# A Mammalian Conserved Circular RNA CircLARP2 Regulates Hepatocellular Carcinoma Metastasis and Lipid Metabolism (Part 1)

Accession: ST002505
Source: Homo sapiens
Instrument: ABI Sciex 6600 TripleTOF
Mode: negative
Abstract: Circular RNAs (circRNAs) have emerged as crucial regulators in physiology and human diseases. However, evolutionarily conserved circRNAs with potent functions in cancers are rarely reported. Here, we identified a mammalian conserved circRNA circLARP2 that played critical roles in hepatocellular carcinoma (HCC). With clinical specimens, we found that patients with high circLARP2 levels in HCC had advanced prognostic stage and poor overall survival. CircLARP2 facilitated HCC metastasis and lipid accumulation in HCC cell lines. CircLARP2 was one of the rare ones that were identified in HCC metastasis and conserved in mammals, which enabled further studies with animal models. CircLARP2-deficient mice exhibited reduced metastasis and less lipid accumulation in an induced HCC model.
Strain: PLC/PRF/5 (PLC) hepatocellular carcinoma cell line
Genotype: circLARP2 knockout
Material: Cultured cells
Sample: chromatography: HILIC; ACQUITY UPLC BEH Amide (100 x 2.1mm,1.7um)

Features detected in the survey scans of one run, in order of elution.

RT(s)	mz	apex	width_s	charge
51	202.0486	1.1e6	6	-
51	520.9118	1.1e6	3	-
51	322.8940	8.3e5	4	-
51	312.0960	8.3e5	4	1
51	384.0300	7.5e5	3	-
51	216.0314	7.4e5	5	-
51	342.0888	7.3e5	4	1
51	588.8994	7.3e5	3	-
51	245.0937	7.2e5	6	-
51	458.8695	7.1e5	3	-
51	339.0586	7.0e5	4	-
51	526.8567	6.7e5	3	-
51	270.0368	6.6e5	3	-
51	225.0625	6.5e5	6	-
51	254.9064	5.3e5	4	-
51	254.0264	5.3e5	4	-
51	402.0382	5.0e5	4	-
51	594.8448	5.0e5	4	-
51	282.0603	5.0e5	4	-
51	310.1153	4.7e5	5	-
51	662.8328	4.5e5	3	-
51	452.0180	4.0e5	3	-
51	470.0259	3.5e5	4	-
51	407.0460	3.5e5	4	-
51	368.0352	3.1e5	4	-
51	242.0805	3.0e5	8	-
51	460.8669	2.9e5	4	-
51	474.8436	2.8e5	5	-
51	475.0342	2.7e5	4	-
51	214.0488	2.5e5	8	-
51	406.8552	2.3e5	3	-
51	300.0474	2.1e5	4	-
51	392.8786	2.1e5	3	-
51	406.0120	2.0e5	4	-
51	746.7944	2.0e5	4	-
51	402.0131	1.9e5	3	-
51	730.8197	1.9e5	4	-
51	226.0724	1.9e5	6	-
51	538.0134	1.8e5	4	-
51	256.9036	1.6e5	4	-
51	241.0389	1.5e5	7	-
51	283.1648	1.4e5	4	-
51	218.0226	1.3e5	6	-
51	228.0493	1.2e5	5	-
51	263.0977	9.6e4	5	-
52	468.8983	1.1e6	5	-
52	536.8857	9.7e5	5	-
52	232.0595	8.7e5	5	1
52	204.0667	8.3e5	5	1
52	604.8737	6.6e5	5	-
52	416.8845	5.7e5	8	-
52	264.0287	5.3e5	6	-
52	257.0525	4.8e5	5	-
52	322.0142	4.5e5	4	-
52	390.0018	4.2e5	4	-
52	287.0447	3.4e5	5	-
52	302.1019	3.0e5	6	-
52	332.0164	2.5e5	4	-
52	418.0119	2.4e5	4	-
52	365.1189	2.4e5	5	-
52	206.0823	2.4e5	3	-
52	740.8491	2.3e5	5	-
52	656.8876	2.2e5	7	-
52	363.0254	2.2e5	4	-
52	553.9873	2.0e5	5	-
52	292.9875	2.0e5	4	-
52	400.0040	2.0e5	5	-
52	236.0933	2.0e5	8	-
52	610.8187	1.9e5	5	-
52	457.9897	1.9e5	4	-
52	467.9924	1.8e5	5	-
52	224.9994	1.8e5	4	-
52	840.7847	1.6e5	5	-
52	621.9750	1.6e5	4	-
52	535.9790	1.5e5	3	-
52	678.8070	1.5e5	5	-
52	215.0049	1.4e5	5	-
52	689.9626	1.4e5	4	-
52	394.9969	1.3e5	4	-
52	259.0919	1.3e5	9	-
52	286.0915	1.2e5	4	-
52	272.0550	1.1e5	4	-
52	421.9864	1.0e5	6	-
53	348.8970	6.3e5	7	-
53	484.8725	6.1e5	6	-
53	552.8600	5.8e5	5	-
53	280.9092	5.1e5	6	-
53	202.1085	5.0e5	4	-
53	620.8475	5.0e5	5	-
53	688.8358	4.0e5	5	-
53	445.0767	3.8e5	5	-
53	756.8227	2.9e5	4	-
53	437.0438	2.6e5	5	-
53	317.0191	2.6e5	4	-
53	405.9759	2.0e5	5	-
53	824.8100	1.8e5	4	-
53	491.0082	1.8e5	4	-
53	230.0651	1.6e5	11	-
53	337.9886	1.5e5	8	-
53	459.0925	1.4e5	4	-
53	473.9642	1.4e5	6	-
53	541.9512	1.3e5	5	-
53	381.1168	1.3e5	4	-
53	355.0326	1.3e5	3	-
53	677.9261	1.3e5	4	-
53	705.9378	1.2e5	5	-
53	637.9492	1.2e5	4	-
53	580.9125	1.1e5	5	-
53	512.9246	1.1e5	3	-
53	554.8584	9.5e4	4	-
54	704.8104	2.5e5	5	-
54	772.7976	2.3e5	5	-
54	636.8234	2.2e5	8	-
54	359.0671	1.3e5	7	-
54	856.7583	1.1e5	3	-
54	625.9129	1.1e5	5	-
54	376.9865	1.0e5	5	-
55	568.8359	3.6e5	8	-
55	500.8464	3.5e5	6	-
55	242.1768	3.4e5	6	1
55	432.8585	2.3e5	7	-
55	364.8708	1.9e5	6	-
55	489.9382	1.2e5	5	-
55	232.0984	1.0e5	5	-
55	479.0916	9.9e4	5	-
56	652.7960	1.8e5	5	-
56	516.8206	1.3e5	4	-
56	422.8302	1.1e5	5	-
56	202.0125	1.0e5	9	-
58	299.0999	6.2e5	6	1
58	345.1058	3.1e5	6	1
59	232.0444	4.2e5	6	1
60	263.8786	3.3e5	5	-
60	265.8762	2.3e5	5	-
62	374.2463	1.0e6	7	1
62	420.2522	4.6e5	7	1
62	488.2399	1.4e5	7	1
64	304.0482	9.8e5	7	1
64	395.2453	9.8e4	6	-
65	333.1368	1.3e5	9	-
66	293.1769	9.3e5	5	1
66	236.1058	5.1e5	5	1
66	221.1552	3.2e5	5	1
66	220.1472	2.4e5	5	-
66	297.1540	2.3e5	9	1
66	361.1646	1.8e5	6	-
66	248.0096	1.4e5	24	-
67	239.1294	5.9e5	5	1
67	301.1602	5.3e5	6	1
67	244.1383	1.5e5	5	-
67	369.1479	1.3e5	8	1
67	497.3505	1.1e5	8	1
68	267.1723	1.5e5	8	-
68	390.2415	1.4e5	6	-
68	312.1263	1.2e5	7	-
68	277.1853	1.2e5	11	-
69	341.1470	8.2e5	5	1
69	387.1526	2.9e5	5	-
69	377.1236	1.1e5	5	-
70	309.1752	2.6e5	7	1
72	666.0625	3.3e5	14	1
73	311.1698	7.7e5	9	1
73	434.2385	1.8e5	9	1
73	388.1566	1.1e5	10	1
74	421.2281	2.7e5	10	1
74	315.1760	1.3e5	8	-
75	619.2913	4.0e5	9	1
75	353.2017	2.9e5	9	1
75	555.2749	1.1e5	9	1
76	397.2279	2.0e5	9	1
76	329.1560	1.0e5	6	-
76	568.2705	9.6e4	12	-
78	410.2386	1.2e5	9	1
79	277.1454	4.7e5	7	1
79	345.1333	1.3e5	7	-
79	291.2010	1.3e5	15	-
79	441.2540	1.1e5	9	1
79	343.1716	1.1e5	9	1
80	293.1803	8.0e5	7	1
80	386.2385	1.3e5	10	-
80	526.2593	1.1e5	6	-
81	325.1854	1.1e6	10	1
81	498.2645	2.6e5	9	1
81	393.1730	1.2e5	9	-
82	427.2867	1.9e5	7	1
83	452.2802	1.7e5	7	-
83	248.1662	1.3e5	10	-
83	224.8038	1.2e5	76	-
83	493.2649	9.7e4	7	-
84	512.3010	4.6e5	8	1
84	640.3275	2.1e5	7	1
84	227.2020	1.7e5	7	-
85	630.3893	2.1e5	8	-
85	748.3078	1.1e5	6	-
87	552.3111	5.0e5	8	1
87	305.2165	1.5e5	16	-
87	222.0499	1.3e5	42	-
87	609.4027	9.9e4	7	-
87	519.2541	9.6e4	13	-
88	621.3064	5.1e5	10	1
